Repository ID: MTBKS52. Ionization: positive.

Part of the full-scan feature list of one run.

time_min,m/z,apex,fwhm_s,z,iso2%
7.31,130.013,2.5e1,4,-,-
7.34,186.957,5.1e1,26,-,-
7.35,113.970,5.4e1,4,-,-
7.35,110.020,1.9e1,3,-,-
7.35,171.998,1.4e1,5,-,-
7.37,141.962,5.1e1,17,-,-
7.37,102.018,1.7e1,11,-,-
7.38,111.988,3.0e1,8,-,-
7.39,100.514,1.4e1,13,-,-
7.40,115.968,1.9e1,5,-,-
7.40,169.976,1.8e1,12,-,-
7.41,396.213,1.9e1,4,1,-
7.42,111.527,1.4e1,8,-,-
7.43,158.007,3.5e1,16,-,-
7.44,128.957,5.4e1,17,-,-
7.48,186.957,4.1e1,8,-,-
7.49,154.997,1.9e1,4,-,-
7.51,110.021,2.4e1,7,-,-
7.52,165.128,7.1e1,7,-,-
7.52,147.120,6.0e1,7,1,-
7.52,113.971,5.9e1,5,-,-
7.52,238.062,2.5e1,6,-,-
7.52,294.122,2.0e1,4,-,-
7.53,112.022,3.2e1,8,-,-
7.53,525.105,2.9e1,6,-,-
7.53,285.057,2.2e1,3,-,-
7.54,612.261,7.2e1,6,-,-
7.54,211.134,2.6e1,3,-,-
7.55,613.259,5.7e1,3,-,-
7.55,123.124,1.8e1,5,-,-
7.55,115.971,1.5e1,6,-,-
7.56,362.275,4.8e1,3,-,-
7.56,167.144,3.9e1,4,-,-
7.56,608.426,1.7e1,3,-,-
7.57,348.261,6.0e1,5,-,-
7.57,386.157,3.5e1,3,-,-
7.57,301.241,3.2e1,3,-,-
7.57,151.112,2.7e1,5,-,-
7.57,1044.585,1.6e1,5,-,-
7.57,155.105,1.3e1,3,-,-
7.57,667.394,1.3e1,4,-,-
7.58,489.330,5.1e1,5,-,-
7.58,389.151,3.7e1,6,-,-
7.58,107.090,1.9e1,5,-,-
7.58,1068.514,1.8e1,5,-,-
7.58,589.394,1.5e1,3,-,-
7.59,267.061,4.7e1,4,-,-
7.59,389.144,3.9e1,5,-,-
7.59,607.424,3.5e1,6,-,-
7.59,313.227,3.1e1,5,-,-
7.59,259.202,2.7e1,5,-,-
7.59,696.336,1.9e1,5,-,-
7.59,169.980,1.8e1,4,-,-
7.59,125.096,1.7e1,3,-,-
7.59,720.354,4.7e1,6,-,-
7.59,1097.452,4.1e1,4,1,-
7.59,401.206,1.9e1,3,-,-
7.59,121.107,1.6e1,5,-,-
7.60,684.423,4.9e1,6,-,-
7.60,369.191,4.9e1,7,-,-
7.60,596.261,3.3e1,5,-,-
7.60,150.138,2.0e1,4,-,-
7.60,330.250,1.5e1,5,-,-
7.61,387.148,7.7e1,4,-,-
7.61,196.140,6.4e1,5,-,-
7.61,355.224,3.3e1,6,-,-
7.61,171.103,3.1e1,6,-,-
7.61,147.118,2.7e1,6,-,-
7.62,135.118,4.5e1,4,-,-
7.64,766.341,1.3e1,4,-,-
7.64,268.067,2.3e1,3,-,-
7.65,602.296,1.8e1,3,-,-
7.65,115.972,1.6e1,4,-,-
7.67,133.105,4.7e1,11,-,-
7.67,761.233,1.3e1,4,-,-
7.68,536.116,2.7e1,4,-,-
7.68,467.235,2.0e1,4,-,-
7.68,127.077,1.3e1,2,-,-
7.69,162.138,7.5e1,6,-,-
7.69,454.251,3.4e1,6,-,-
7.69,107.090,1.3e1,5,-,-
7.70,273.073,3.9e1,5,-,-
7.70,121.105,3.5e1,7,-,-
7.70,309.098,2.9e1,5,-,-
7.70,752.260,2.7e1,4,-,-
7.70,154.989,1.4e1,3,-,-
7.70,237.141,6.5e1,6,-,-
7.70,487.211,5.3e1,5,-,-
7.70,452.202,3.8e1,5,-,-
7.70,105.076,2.7e1,4,-,-
7.71,119.091,5.7e1,6,-,-
7.71,109.109,1.5e1,3,-,-
7.72,135.121,4.3e1,12,-,-
7.72,273.069,4.0e1,2,-,-
7.75,158.005,3.3e1,6,-,-
7.75,130.009,1.6e1,3,-,-
7.77,102.019,1.6e1,9,-,-
7.78,128.955,6.3e1,14,-,-
7.81,110.021,2.0e1,4,-,-
7.82,113.969,6.2e1,27,-,-
